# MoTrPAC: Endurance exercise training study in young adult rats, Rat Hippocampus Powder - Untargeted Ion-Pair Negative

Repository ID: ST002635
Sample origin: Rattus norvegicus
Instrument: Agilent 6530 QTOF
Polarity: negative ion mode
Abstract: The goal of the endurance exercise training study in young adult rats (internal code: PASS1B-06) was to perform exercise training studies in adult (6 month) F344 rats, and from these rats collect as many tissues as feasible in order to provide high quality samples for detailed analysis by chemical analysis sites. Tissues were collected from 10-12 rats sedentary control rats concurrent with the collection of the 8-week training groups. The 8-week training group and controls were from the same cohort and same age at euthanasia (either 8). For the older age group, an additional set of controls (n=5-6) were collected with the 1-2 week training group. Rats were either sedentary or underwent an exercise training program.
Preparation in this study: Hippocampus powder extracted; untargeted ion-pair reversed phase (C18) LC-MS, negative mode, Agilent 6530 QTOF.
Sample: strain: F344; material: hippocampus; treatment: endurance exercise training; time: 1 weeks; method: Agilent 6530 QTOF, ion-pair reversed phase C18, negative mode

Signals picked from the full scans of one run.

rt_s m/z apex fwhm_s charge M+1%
915 1093.202 2.7e3 5 1 52
915 527.338 2.7e3 6 - -
915 458.349 2.6e3 6 1 37
915 886.210 2.6e3 6 1 22
915 543.325 2.5e3 7 - -
915 256.236 1.9e3 7 - -
915 1056.166 1.7e3 5 - -
915 469.284 1.5e3 6 - -
915 733.224 1.5e3 6 - -
915 549.319 1.3e3 4 - -
915 607.338 1.2e3 6 - -
915 760.427 1.1e3 5 - -
915 161.093 9.7e2 12 - -
915 460.282 9.7e2 10 - -
915 744.366 9.4e2 7 - -
915 545.280 8.8e2 11 - -
916 665.340 3.7e3 7 - -
916 481.331 3.3e3 4 - -
916 1104.679 1.8e3 4 - -
916 1178.179 1.6e3 5 - -
916 1026.316 1.5e3 4 - -
916 513.308 1.4e3 4 - -
916 461.321 1.4e3 7 - -
916 747.344 1.0e3 6 - -
916 566.499 9.8e2 8 - -
916 461.288 9.2e2 6 - -
916 628.360 9.2e2 11 - -
917 673.370 2.2e3 8 1 35
917 684.408 2.1e3 7 1 56
917 534.282 1.9e3 11 - -
917 528.474 1.8e3 15 1 40
917 622.236 1.6e3 6 - -
917 568.321 1.5e3 8 - -
917 670.391 1.2e3 10 1 60
917 1143.582 8.7e2 6 - -
918 1004.336 4.2e3 9 1 54
918 537.256 3.5e3 7 - -
918 687.384 2.8e3 7 1 43
918 1019.651 2.8e3 8 1 50
918 1041.632 1.6e3 6 1 47
918 1126.610 1.5e3 8 1 44
918 312.173 1.3e3 22 - -
918 800.354 1.0e3 6 - -
918 792.188 9.0e2 8 - -
918 141.017 9.0e2 18 - -
918 652.382 9.0e2 6 - -
918 616.285 8.8e2 6 - -
919 724.302 3.8e3 9 - -
919 143.992 2.8e3 9 - -
919 950.388 2.8e3 7 1 43
919 1032.587 2.1e3 7 1 67
919 529.313 2.0e3 6 - -
919 820.515 1.5e3 9 1 51
919 806.501 1.5e3 9 - -
919 1117.564 1.3e3 6 - -
919 1023.643 1.2e3 10 1 78
919 834.530 1.1e3 6 - -
920 722.534 4.1e3 5 1 37
920 1134.656 3.7e3 6 1 60
920 718.351 3.2e3 9 1 49
920 227.202 2.2e3 6 - -
920 806.305 1.8e3 8 1 44
920 803.331 1.8e3 9 1 35
920 891.284 1.3e3 10 - -
920 530.305 1.1e3 13 - -
921 1045.665 3.4e3 7 1 74
921 809.280 2.2e3 10 1 53
921 1131.680 1.9e3 7 1 55
921 1152.630 1.8e3 11 - -
921 894.258 1.3e3 8 - -
921 888.306 1.0e3 8 - -
922 484.363 2.7e3 6 1 25
922 1067.649 2.1e3 6 1 59
922 982.670 1.6e3 5 1 39
922 569.343 1.4e3 10 - -
922 725.305 1.4e3 9 - -
922 566.365 1.3e3 6 1 44
922 1023.489 1.3e3 11 1 70
922 827.249 1.2e3 11 1 60
922 912.228 1.0e3 14 - -
922 541.334 9.2e2 6 - -
922 381.247 8.8e2 12 - -
923 1030.353 3.4e3 10 1 55
923 544.282 1.8e3 16 - -
923 997.203 1.1e3 8 - -
923 487.338 1.1e3 6 - -
923 905.496 8.8e2 15 - -
924 572.318 4.0e3 8 1 33
924 742.272 1.9e3 8 1 29
924 727.591 1.9e3 27 - -
924 1058.605 1.8e3 6 1 46
924 421.238 1.3e3 6 - -
924 1143.581 9.6e2 5 1 92
924 1160.671 8.9e2 12 1 63
925 1075.694 2.5e3 7 1 60
925 733.227 2.0e3 8 - -
925 818.205 1.5e3 11 - -
925 1071.682 1.3e3 11 - -
925 1052.336 1.2e3 12 1 73
925 699.383 1.1e3 7 - -
925 829.344 9.9e2 10 - -
925 788.614 9.6e2 31 - -
926 999.642 3.6e3 6 1 56
926 648.249 2.5e3 7 1 37
926 747.343 2.2e3 8 1 47
926 613.287 2.0e3 6 1 29
926 1101.708 1.9e3 6 1 76
926 1084.620 1.8e3 5 1 50
926 506.327 1.6e3 11 - -
926 570.330 1.5e3 15 - -
926 903.179 1.3e3 7 - -
926 1169.596 1.1e3 7 1 83
926 748.551 9.4e2 11 - -
926 846.532 9.0e2 5 - -
927 750.319 2.2e3 7 1 35
927 435.253 1.9e3 7 - -
927 744.370 1.2e3 7 - -
927 395.247 1.1e3 5 - -
927 498.250 1.0e3 5 - -
927 775.570 1.0e3 7 1 50
927 610.315 9.6e2 4 - -
927 631.380 9.6e2 5 - -
927 335.220 8.9e2 7 - -
928 822.568 3.3e3 5 - -
928 633.353 3.0e3 7 1 41
928 729.385 1.6e3 7 1 47
928 821.434 1.4e3 6 1 74
928 524.314 1.3e3 7 - -
928 1049.503 1.3e3 6 1 63
928 930.583 1.2e3 7 - -
928 774.566 1.0e3 7 - -
928 835.291 1.0e3 10 - -
928 618.304 9.8e2 24 - -
929 677.455 2.9e3 5 1 52
929 511.303 2.6e3 4 - -
929 655.473 2.3e3 4 1 53
929 933.559 1.8e3 5 1 61
929 832.317 1.1e3 8 - -
929 543.449 1.1e3 6 - -
929 832.519 9.0e2 8 - -
930 491.239 2.6e3 5 - -
930 494.214 2.5e3 6 1 31
930 630.376 1.8e3 8 - -
930 439.275 1.6e3 5 - -
930 497.187 1.5e3 6 - -
930 603.437 1.1e3 5 - -
930 509.145 1.0e3 4 - -
930 682.372 1.0e3 7 - -
931 253.217 1.5e3 9 - -
931 472.002 1.2e3 13 - -
931 984.146 1.2e3 8 - -
931 1109.190 1.1e3 5 - -
931 678.399 1.0e3 10 - -
931 338.196 9.1e2 8 - -
932 769.277 2.7e3 6 1 37
932 854.251 2.2e3 6 - -
932 939.230 1.7e3 6 - -
932 1033.988 1.6e3 33 - -
932 1024.208 1.5e3 4 - -
933 521.261 3.3e3 7 - -
933 725.325 1.2e3 7 - -
933 579.441 1.2e3 4 - -
933 483.301 1.1e3 7 - -
934 776.194 2.4e3 6 - -
934 909.557 1.7e3 5 1 81
934 537.319 1.4e3 4 - -
934 906.584 1.1e3 6 - -
934 1031.124 1.0e3 7 - -
934 489.276 9.4e2 5 - -
934 654.360 8.8e2 6 - -
935 799.411 3.3e3 6 - -
935 558.262 3.2e3 4 1 38
935 470.260 3.0e3 21 - -
935 691.216 2.6e3 7 - -
935 634.219 2.3e3 7 - -
935 606.239 2.1e3 7 1 33
935 881.414 1.9e3 4 - -
935 637.194 1.9e3 7 - -
935 557.393 1.8e3 6 - -
935 861.172 1.7e3 8 - -
935 793.461 1.7e3 5 - -
935 1037.680 1.6e3 4 1 78
935 762.506 1.6e3 4 - -
935 640.169 1.5e3 6 - -
935 726.393 1.5e3 5 - -
935 883.544 1.4e3 5 - -
935 1049.843 1.3e3 7 1 73
935 643.143 1.3e3 5 - -
935 643.237 1.2e3 6 - -
935 884.389 1.2e3 4 - -
935 725.147 1.0e3 7 - -
935 728.215 9.2e2 4 - -
935 1141.125 8.8e2 6 - -
936 552.217 4.2e3 7 1 31
936 555.191 3.7e3 7 1 24
936 485.144 3.7e3 8 - -
936 558.167 3.3e3 6 1 31
936 549.242 2.9e3 9 - -
936 1040.655 2.5e3 4 1 60
936 946.150 1.8e3 6 - -
936 487.142 1.6e3 6 - -
936 541.327 1.3e3 12 - -
936 339.205 1.1e3 14 - -
936 971.172 9.8e2 8 - -
936 728.122 9.7e2 5 - -
936 1122.658 9.5e2 8 - -
936 1056.149 9.2e2 8 - -
937 609.278 3.3e3 6 - -
937 390.268 2.5e3 6 - -
937 716.233 1.7e3 5 - -
937 801.217 1.5e3 6 - -
937 886.197 1.5e3 6 - -
937 538.351 1.1e3 11 - -
937 1116.101 1.0e3 6 - -
938 511.305 3.3e3 7 1 34
938 312.172 1.4e3 7 - -
938 971.865 1.3e3 8 - -
938 812.586 1.2e3 12 - -
938 958.477 1.0e3 7 - -
938 520.312 9.7e2 8 - -
938 939.523 9.2e2 18 - -
938 570.336 8.8e2 6 - -
939 873.502 2.3e3 5 1 53
939 972.868 1.3e3 10 - -
939 390.309 1.2e3 14 - -
939 957.628 1.2e3 10 1 66
939 983.647 1.1e3 7 1 78
939 132.924 9.0e2 15 - -
940 947.586 4.1e3 5 1 41
940 525.300 4.1e3 10 1 27
940 605.455 3.8e3 5 - -
940 571.337 3.3e3 9 - -
940 629.281 3.2e3 8 - -
940 1117.544 3.2e3 5 1 63
940 575.374 2.1e3 8 - -
940 923.523 1.1e3 20 - -
941 626.307 3.2e3 6 1 25
941 361.237 2.1e3 8 1 31
941 711.282 1.4e3 6 - -
941 446.212 1.1e3 6 - -
941 650.371 1.0e3 6 - -
941 581.450 9.6e2 10 - -
941 708.310 9.4e2 6 - -
942 572.336 2.2e3 10 - -
942 714.258 1.4e3 9 - -
942 537.319 1.3e3 8 - -
942 443.242 9.7e2 7 - -
942 940.000 8.9e2 29 - -
942 656.316 8.7e2 8 - -
943 564.367 3.5e3 7 1 28
943 364.210 2.7e3 7 - -
943 568.356 2.4e3 13 - -
944 634.338 1.8e3 7 1 45
944 822.273 1.3e3 5 - -
944 737.296 9.1e2 11 - -
945 924.526 9.6e2 15 - -
945 438.299 9.6e2 6 - -
945 805.629 9.3e2 16 - -
946 480.310 3.4e3 8 - -
946 565.287 1.2e3 5 - -
946 713.296 1.1e3 7 - -
947 540.366 3.5e3 9 1 33
947 805.440 2.1e3 6 - -
947 627.432 2.0e3 5 1 44
947 494.330 1.6e3 9 1 29
947 642.297 1.1e3 6 - -
947 798.275 1.0e3 7 - -
948 925.262 2.5e3 8 1 48
948 952.403 1.9e3 7 1 46
948 1095.216 1.6e3 8 - -
948 495.302 9.6e2 38 - -
949 755.307 3.2e3 8 - -
949 464.312 2.9e3 6 - -
949 883.254 1.1e3 10 - -
949 931.517 9.8e2 30 - -
950 544.292 1.8e3 6 - -
950 628.318 1.1e3 11 - -
950 554.004 9.5e2 12 - -
951 920.027 1.2e3 7 - -
951 1082.713 1.1e3 9 1 69
951 339.199 1.1e3 19 - -
951 931.528 9.2e2 16 - -
952 465.319 1.4e3 6 - -
952 414.227 1.1e3 7 - -
952 904.553 9.0e2 13 - -
953 329.248 2.4e3 9 - -
953 596.357 1.7e3 8 - -
953 1032.366 1.4e3 10 1 62
953 491.324 1.1e3 24 - -
953 736.055 9.3e2 25 - -
954 566.382 2.9e3 8 - -
954 824.287 1.7e3 7 - -
954 611.371 1.7e3 8 - -
954 898.505 9.1e2 33 1 56
955 305.248 1.5e3 6 - -
955 610.372 1.1e3 10 - -
955 654.335 9.1e2 8 - -
956 751.412 9.0e2 5 - -
957 715.415 2.5e3 7 1 34
957 552.353 2.2e3 9 1 34
957 701.398 1.2e3 10 - -
957 878.501 1.0e3 8 - -
957 744.287 1.0e3 8 - -
958 905.196 3.0e3 8 1 37
958 1075.151 2.9e3 6 1 35
958 990.174 2.8e3 7 1 42
958 1160.128 2.2e3 6 1 28
958 562.354 2.0e3 8 1 34
959 562.312 3.3e3 7 1 29
959 415.306 1.6e3 4 - -
959 283.264 1.4e3 19 - -
960 1003.673 3.1e3 5 1 62
960 568.361 1.7e3 6 - -
960 1088.652 1.3e3 7 1 70
960 647.291 1.3e3 9 - -
960 390.309 1.0e3 11 - -
960 644.321 9.0e2 5 - -
961 1173.627 1.2e3 5 - -
961 732.620 1.1e3 28 - -
961 718.429 8.9e2 17 - -
962 1193.692 4.0e3 7 1 65
962 752.333 2.1e3 9 1 49
962 749.358 1.8e3 10 1 37
962 143.991 1.4e3 10 - -
962 561.358 1.4e3 11 - -
962 1105.739 1.0e3 6 - -
962 834.529 1.0e3 13 - -
963 506.326 1.6e3 11 - -
963 837.312 1.5e3 7 - -
963 923.863 1.1e3 7 - -
963 746.383 1.1e3 9 - -
963 1051.517 1.1e3 9 - -
964 860.600 3.1e3 5 1 50
964 863.575 2.4e3 6 1 55
964 504.217 2.3e3 8 1 35
964 437.145 1.4e3 7 - -
964 508.341 1.3e3 11 - -
964 589.196 1.3e3 5 - -
964 924.866 1.2e3 7 1 55
964 700.433 1.1e3 6 - -
964 945.574 1.1e3 5 - -
964 948.553 9.8e2 6 - -
964 922.287 9.7e2 10 - -
965 618.433 2.6e3 7 1 40
965 425.188 2.4e3 10 1 17
965 501.243 2.2e3 5 1 33
965 811.678 1.7e3 5 1 53
965 231.944 1.6e3 17 - -
965 848.543 9.7e2 8 - -
966 507.191 1.8e3 8 - -
966 586.221 1.7e3 5 - -
966 583.244 1.2e3 7 - -
966 697.462 1.0e3 6 - -
966 1173.953 9.4e2 33 - -
966 510.166 9.2e2 9 - -
967 696.346 1.7e3 11 - -
967 402.297 1.2e3 20 - -
968 951.278 1.5e3 7 1 59
968 1121.230 1.3e3 9 1 32
969 612.369 2.8e3 10 1 22
969 866.300 1.4e3 9 1 58
969 1036.257 9.8e2 11 1 55
970 669.457 1.3e3 8 - -
970 781.325 1.2e3 5 - -
971 537.489 3.2e3 7 - -
971 804.615 3.0e3 8 1 63
971 533.208 1.6e3 9 - -
971 495.299 1.3e3 18 - -
971 904.554 1.1e3 9 - -
971 615.212 1.1e3 9 - -
972 635.502 3.4e3 6 1 31
972 413.268 3.2e3 5 - -
972 416.243 2.8e3 7 1 27
972 463.161 1.9e3 5 - -
972 907.531 1.9e3 10 1 53
972 611.545 1.7e3 8 - -
972 641.475 1.2e3 5 - -
972 536.180 1.1e3 9 - -
972 612.235 1.1e3 8 - -
972 995.979 1.0e3 18 - -
973 451.205 2.8e3 8 1 23
973 667.489 2.7e3 6 1 44
973 670.463 2.6e3 7 1 60
973 950.883 1.2e3 9 1 37
973 949.882 1.1e3 8 - -
974 530.233 2.1e3 9 1 41
974 527.258 1.9e3 11 - -
974 732.454 1.5e3 8 - -
974 1124.211 1.0e3 11 - -
974 983.818 1.0e3 10 - -
975 1039.233 9.0e2 38 - -
976 982.021 2.0e3 46 - -
976 953.041 1.6e3 59 - -
977 1122.995 1.8e3 52 - -
977 1038.019 1.6e3 39 - -
977 957.970 1.1e3 48 - -
977 651.079 9.1e2 91 - -
978 634.270 3.6e3 8 - -
978 804.226 2.7e3 8 1 41
978 974.178 2.3e3 7 1 43
